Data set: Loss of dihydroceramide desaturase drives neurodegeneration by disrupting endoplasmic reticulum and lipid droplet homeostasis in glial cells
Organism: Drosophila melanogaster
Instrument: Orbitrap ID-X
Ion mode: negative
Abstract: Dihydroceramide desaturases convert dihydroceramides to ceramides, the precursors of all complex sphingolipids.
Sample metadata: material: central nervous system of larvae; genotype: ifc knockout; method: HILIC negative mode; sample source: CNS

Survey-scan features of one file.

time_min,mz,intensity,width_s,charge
1.49,128.072,1.9e3,16,-
1.52,104.024,1.6e4,9,-
1.52,118.041,7.6e3,16,-
1.52,148.040,7.2e3,9,-
1.52,114.056,7.2e3,15,-
1.52,105.046,7.0e3,9,-
1.52,77.015,4.4e3,20,-
1.52,102.020,3.8e3,13,-
1.52,717.523,3.3e3,18,-
1.52,132.056,3.2e3,13,-
1.52,115.051,3.0e3,14,-
1.52,103.015,2.6e3,9,-
1.52,154.087,2.4e3,11,-
1.52,68.996,2.0e3,9,-
1.52,142.087,1.9e3,9,-
1.52,185.118,1.8e3,20,-
1.55,83.024,2.2e4,7,1
1.55,116.927,1.5e4,7,-
1.55,121.028,1.5e4,7,-
1.55,112.052,9.6e3,34,-
1.55,96.009,7.7e3,12,-
1.55,237.092,7.1e3,13,-
1.55,110.025,7.0e3,12,-
1.55,112.004,6.9e3,11,-
1.55,276.932,6.8e3,18,-
1.55,120.057,6.1e3,11,-
1.55,122.033,5.4e3,11,-
1.55,108.020,5.1e3,16,-
1.55,142.041,3.7e3,11,-
1.55,162.982,3.6e3,20,-
1.55,156.057,3.5e3,11,-
1.55,144.020,3.4e3,20,-
1.55,144.975,3.4e3,16,-
1.55,105.936,3.3e3,12,-
1.55,123.056,3.2e3,7,-
1.55,203.869,2.5e3,16,-
1.55,72.993,2.5e3,5,-
1.55,176.046,2.3e3,20,-
1.55,197.958,2.2e3,22,-
1.55,76.618,2.0e3,11,-
1.55,145.041,1.9e3,16,-
1.58,165.016,2.1e4,7,-
1.58,96.970,7.8e3,14,-
1.58,132.020,6.1e3,14,-
1.58,136.052,5.3e3,18,-
1.58,116.933,5.3e3,21,-
1.58,168.050,5.1e3,14,-
1.58,158.036,4.5e3,14,-
1.58,110.940,3.7e3,7,-
1.58,118.927,3.6e3,9,-
1.58,76.619,2.5e3,12,-
1.58,160.015,2.2e3,12,-
1.58,170.036,2.1e3,22,-
1.61,73.504,7.9e3,11,-
1.61,73.503,4.6e3,11,-
1.61,98.967,3.3e3,11,-
1.61,73.616,2.6e3,9,-
1.61,87.045,2.5e3,27,-
1.61,73.615,2.2e3,11,-
1.64,171.066,1.6e4,7,-
1.64,634.499,8.7e3,11,1
1.64,146.966,4.4e3,11,-
1.64,101.981,2.4e3,9,-
1.64,140.025,2.1e3,20,-
1.67,157.052,2.2e4,9,-
1.67,114.935,1.5e4,18,1
1.67,130.041,1.1e4,21,-
1.67,114.934,7.8e3,12,-
1.67,162.031,5.7e3,16,-
1.67,185.013,5.6e3,7,-
1.67,339.928,4.7e3,11,-
1.67,211.047,3.9e3,5,-
1.67,115.921,3.7e3,12,-
1.67,124.984,3.2e3,5,-
1.67,120.020,3.1e3,12,-
1.67,94.006,2.6e3,11,-
1.67,70.389,1.9e3,7,-
1.67,200.002,1.9e3,7,-
1.70,141.021,1.3e4,18,-
1.70,87.008,9.4e3,12,-
1.70,117.019,8.0e3,18,-
1.70,119.024,4.8e3,25,-
1.70,129.019,4.7e3,18,-
1.70,173.047,2.3e3,11,-
1.70,217.108,2.0e3,16,-
1.73,112.984,2.5e4,16,-
1.73,116.025,2.4e4,20,-
1.73,143.035,1.8e4,23,-
1.73,148.052,8.4e3,14,-
1.73,181.052,6.3e3,23,-
1.73,742.544,5.9e3,23,-
1.73,116.926,5.2e3,11,-
1.73,168.050,4.8e3,14,-
1.73,90.009,4.8e3,36,-
1.73,120.020,4.1e3,9,-
1.73,118.927,4.0e3,14,-
1.73,144.020,3.9e3,43,-
1.73,162.982,3.9e3,11,-
1.73,290.776,3.3e3,14,-
1.73,135.020,3.3e3,12,-
1.73,183.068,3.3e3,14,-
1.73,259.119,3.2e3,18,-
1.73,156.057,3.1e3,19,-
1.73,149.036,3.1e3,16,-
1.73,122.024,2.9e3,21,-
1.73,143.025,2.7e3,16,-
1.73,185.046,2.6e3,14,-
1.73,87.003,2.5e3,25,-
1.73,168.020,2.1e3,30,-
1.73,145.052,2.1e3,9,-
1.76,107.025,2.6e4,21,-
1.76,90.010,2.5e4,25,-
1.76,117.929,2.1e4,12,-
1.76,95.025,2.0e4,38,-
1.76,163.033,2.0e4,9,-
1.76,137.940,1.8e4,25,-
1.76,106.041,1.8e4,20,-
1.76,237.125,1.7e4,18,-
1.76,311.169,1.7e4,18,1
1.76,325.185,1.7e4,18,1
1.76,96.970,1.3e4,11,-
1.76,68.013,1.2e4,29,-
1.76,159.031,1.2e4,21,-
1.76,103.004,1.1e4,11,-
1.76,133.041,1.0e4,27,-
1.76,96.009,8.7e3,10,-
1.76,137.035,8.6e3,14,-
1.76,85.004,8.4e3,21,-
1.76,339.200,8.2e3,23,-
1.76,115.040,8.1e3,7,-
1.76,112.004,8.0e3,14,-
1.76,110.025,7.9e3,20,-
1.76,136.051,7.7e3,31,-
1.76,139.051,7.4e3,5,-
1.76,144.057,6.3e3,23,-
1.76,118.041,6.3e3,12,-
1.76,238.109,6.3e3,23,-
1.76,145.051,6.3e3,12,-
1.76,98.967,5.9e3,9,-
1.76,109.942,5.9e3,14,-
1.76,143.036,5.7e3,18,-
1.76,156.066,5.5e3,5,-
1.76,84.009,5.4e3,12,-
1.76,110.940,5.3e3,23,-
1.76,142.041,5.3e3,18,-
1.76,714.511,5.1e3,14,-
1.76,121.039,4.8e3,30,-
1.76,162.067,4.8e3,14,-
1.76,99.925,4.8e3,12,-
1.76,248.080,4.7e3,19,-
1.76,190.073,4.5e3,10,-
1.76,170.082,4.4e3,9,-
1.76,176.070,4.3e3,7,-
1.76,108.020,4.3e3,10,-
1.76,215.093,4.3e3,12,-
1.76,153.067,4.2e3,14,-
1.76,72.993,4.2e3,16,-
1.76,135.056,3.8e3,12,-
1.76,158.036,3.7e3,23,-
1.76,116.024,3.6e3,28,-
1.76,160.015,3.6e3,16,-
1.76,277.130,3.5e3,25,-
1.76,176.046,3.5e3,19,-
1.76,227.093,3.4e3,25,-
1.76,185.082,3.2e3,23,-
1.76,160.052,3.1e3,34,-
1.76,151.051,3.1e3,29,-
1.76,68.996,3.1e3,14,-
1.76,105.936,3.0e3,12,-
1.76,99.009,2.9e3,5,-
1.76,146.036,2.9e3,48,-
1.76,164.046,2.9e3,21,-
1.76,94.005,2.8e3,36,-
1.76,245.103,2.7e3,14,-
1.76,231.088,2.7e3,36,-
1.76,217.072,2.4e3,11,-
1.76,126.019,2.4e3,21,-
1.76,145.040,2.4e3,21,-
1.76,154.025,2.4e3,9,-
1.76,182.036,2.3e3,34,-
1.76,115.030,2.3e3,9,-
1.76,131.036,2.2e3,18,-
1.76,179.046,2.1e3,21,-
1.76,194.047,2.1e3,27,-
1.76,177.076,2.1e3,11,-
1.76,111.937,2.1e3,47,-
1.76,197.058,2.1e3,7,-
1.76,241.072,1.9e3,27,-
1.79,153.030,1.0e4,9,-
1.79,239.051,8.8e3,5,-
1.79,170.997,7.8e3,14,-
1.79,173.045,6.8e3,9,-
1.79,134.036,6.3e3,9,-
1.79,143.071,6.0e3,11,-
1.79,152.046,5.5e3,14,-
1.79,99.045,5.5e3,16,-
1.79,94.030,5.2e3,11,-
1.79,138.020,5.1e3,10,-
1.79,156.030,5.1e3,14,-
1.79,71.013,4.9e3,7,-
1.79,147.056,4.4e3,12,-
1.79,178.062,3.8e3,9,-
1.79,111.008,3.6e3,14,-
1.79,201.077,3.5e3,10,-
1.79,187.061,3.4e3,16,-
1.79,133.050,3.4e3,9,-
1.79,113.024,2.7e3,39,-
1.79,123.020,2.5e3,34,-
1.79,241.997,2.4e3,30,-
1.79,124.051,2.1e3,27,-
1.79,136.015,2.1e3,12,-
1.79,173.082,2.1e3,67,-
1.79,202.061,1.9e3,12,-
1.81,173.495,2.5e4,7,-
1.81,91.028,2.2e4,5,1
1.81,138.031,2.1e4,11,-
1.81,119.035,1.7e4,9,-
1.81,456.240,1.6e4,5,-
1.81,73.029,1.4e4,5,-
1.81,103.039,1.4e4,9,-
1.81,89.019,1.1e4,5,-
1.81,191.019,1.0e4,7,-
1.81,130.051,9.8e3,9,-
1.81,93.001,9.3e3,12,-
1.81,125.036,9.0e3,9,-
1.81,96.960,8.8e3,7,-
1.81,74.991,7.0e3,7,-
1.81,215.129,6.9e3,7,-
1.81,130.931,6.9e3,12,-
1.81,144.045,6.9e3,11,-
1.81,163.061,6.1e3,7,-
1.81,117.056,5.6e3,9,-
1.81,93.019,4.4e3,11,-
1.81,160.061,3.6e3,7,-
1.81,160.040,3.3e3,9,-
1.81,144.066,3.1e3,9,-
1.81,112.040,2.5e3,34,-
1.81,236.106,2.3e3,16,-
1.81,145.087,2.1e3,9,-
1.81,227.129,2.1e3,14,-
1.81,132.923,2.0e3,14,-
1.84,128.033,1.7e4,9,-
1.84,116.035,1.1e4,18,-
1.84,201.113,1.0e4,12,-
1.84,136.943,8.4e3,21,-
1.84,189.077,8.0e3,7,-
1.84,147.029,7.5e3,7,-
1.84,114.019,7.2e3,12,-
1.84,92.021,7.0e3,7,-
1.84,283.257,6.7e3,71,-
1.84,132.929,5.9e3,5,-
1.84,101.024,5.8e3,29,-
1.84,143.107,5.7e3,12,-
1.84,101.061,5.6e3,9,-
1.84,171.032,5.0e3,14,-
1.84,137.024,4.5e3,11,-
1.84,100.986,4.4e3,14,-
1.84,146.046,4.3e3,14,-
1.84,154.947,3.7e3,16,-
1.84,102.020,3.6e3,12,-
1.84,243.124,2.9e3,27,-
1.84,111.056,2.7e3,18,-
1.84,241.108,2.7e3,28,-
1.84,110.036,2.6e3,14,-
1.84,185.118,2.6e3,49,-
1.84,141.030,2.5e3,11,-
1.84,146.024,2.5e3,28,-
1.84,150.067,2.4e3,18,-
1.84,205.072,2.1e3,12,-
1.84,203.092,1.9e3,14,-
1.84,84.020,1.9e3,21,-
1.87,76.970,2.3e4,31,-
1.87,157.123,1.3e4,62,-
1.87,324.195,1.1e4,11,-
1.87,253.217,1.1e4,69,-
1.87,88.004,9.6e3,56,-
1.87,99.019,7.0e3,11,-
1.87,199.170,5.1e3,11,-
1.87,115.076,3.7e3,21,-
1.87,129.092,2.9e3,25,-
1.87,136.040,2.9e3,27,-
1.87,165.030,2.6e3,23,-
1.87,124.991,2.5e3,11,-
1.90,97.041,2.5e4,11,1
1.90,148.040,7.4e3,23,-
1.90,168.998,7.2e3,7,-
1.90,171.139,6.2e3,11,-
1.90,92.022,5.9e3,41,-
1.90,172.958,5.8e3,16,-
1.90,154.947,5.6e3,15,-
1.90,339.123,5.1e3,18,-
1.90,102.056,4.9e3,12,-
1.90,168.050,4.8e3,11,-
1.90,302.001,4.4e3,18,-
1.90,127.051,4.0e3,23,-
1.90,162.982,3.9e3,11,-
1.90,150.017,3.7e3,24,-
1.90,69.009,2.4e3,18,-
1.90,281.243,2.2e3,44,-
1.90,77.014,1.9e3,16,-
1.93,100.040,2.6e3,13,-
1.96,75.009,1.8e4,34,-
1.96,150.987,8.7e3,9,-
1.96,114.056,5.5e3,24,-
1.96,241.217,4.6e3,79,-
1.96,123.902,4.4e3,14,-
1.96,155.046,3.5e3,11,-
1.96,91.040,2.7e3,24,-
1.96,110.036,2.6e3,9,-
1.96,113.061,2.5e3,71,-
1.99,92.025,1.4e4,31,-
1.99,87.045,8.4e3,73,-
1.99,118.051,5.8e3,20,-
1.99,144.056,4.3e3,9,-
1.99,145.050,4.3e3,20,-
1.99,151.988,4.0e3,9,-
1.99,81.046,3.6e3,29,-
1.99,141.030,3.2e3,26,-
1.99,195.906,2.6e3,34,-
1.99,136.040,2.4e3,11,-
1.99,156.041,2.1e3,13,-
2.02,111.018,1.1e4,7,-
2.02,116.072,7.8e3,55,-
2.02,118.041,4.4e3,15,-
2.02,132.020,3.6e3,15,-
2.02,114.019,3.5e3,11,-
2.02,159.066,2.8e3,9,-
2.05,103.015,2.6e3,32,-
2.05,99.009,2.5e3,15,-
2.08,74.025,2.2e4,69,-
2.08,132.929,9.6e3,59,-
2.08,137.024,8.1e3,7,-
2.08,88.039,7.4e3,15,-
2.08,147.030,6.3e3,11,-
2.08,102.056,4.7e3,26,-
2.08,108.020,4.6e3,27,-
2.08,123.902,4.4e3,9,-
2.08,105.046,4.3e3,31,-
2.08,171.102,3.8e3,7,-
2.08,102.020,3.4e3,15,-
2.08,115.040,3.0e3,16,-
2.08,117.046,2.6e3,20,-
2.08,92.033,2.0e3,13,-
2.11,143.035,7.3e3,37,-
2.11,96.970,6.8e3,16,-
2.11,74.024,5.2e3,71,-
2.11,171.067,2.9e3,22,-
2.11,327.997,2.4e3,25,-
2.11,127.040,2.1e3,24,-
2.11,118.030,2.1e3,33,-
2.14,80.916,1.4e4,20,-
2.14,110.025,5.7e3,18,-
2.14,171.139,5.6e3,37,-
2.14,129.055,5.5e3,11,-
2.14,101.024,5.3e3,11,-
2.14,112.004,5.1e3,26,-
2.14,142.051,4.7e3,15,-
2.14,94.013,3.4e3,18,-
2.14,136.040,3.1e3,26,-
2.14,155.071,2.2e3,50,-
2.14,82.041,1.8e3,40,-
2.17,93.035,7.6e3,22,-
2.20,82.030,9.7e3,58,-
2.20,112.051,9.0e3,62,-
2.20,73.029,7.4e3,24,-
2.20,96.009,6.6e3,15,-
2.20,117.928,6.0e3,9,-
2.20,100.985,4.3e3,26,-
2.20,85.004,4.3e3,11,-
2.20,140.919,4.3e3,7,-
2.20,155.046,4.3e3,16,-
2.20,162.982,3.8e3,38,-
2.20,123.902,3.7e3,7,-
2.20,187.072,3.4e3,18,-
2.20,93.008,2.8e3,13,-
2.20,158.036,2.7e3,15,-
2.20,254.221,2.3e3,73,-
2.20,156.056,2.3e3,18,-
2.20,199.097,1.9e3,33,-
2.20,169.087,1.9e3,107,-
2.23,101.061,5.6e3,20,-
2.23,120.056,5.1e3,18,-
2.23,171.102,4.6e3,16,-
2.23,132.020,4.5e3,24,-
2.23,145.051,3.7e3,7,-
2.23,144.056,3.7e3,15,-
2.23,100.040,3.2e3,9,-
2.23,252.884,3.1e3,22,-
2.23,74.991,2.8e3,7,-
2.23,171.012,2.6e3,13,-
2.23,94.005,2.4e3,22,-
2.23,185.154,2.4e3,27,-
2.23,380.905,1.9e3,33,-
2.23,158.082,1.9e3,31,-
2.23,285.271,1.9e3,55,-
2.27,94.979,1.1e4,16,-
2.27,80.916,8.6e3,13,-
2.27,93.019,4.2e3,16,-
2.27,111.056,3.0e3,15,-
2.27,112.040,3.0e3,7,-
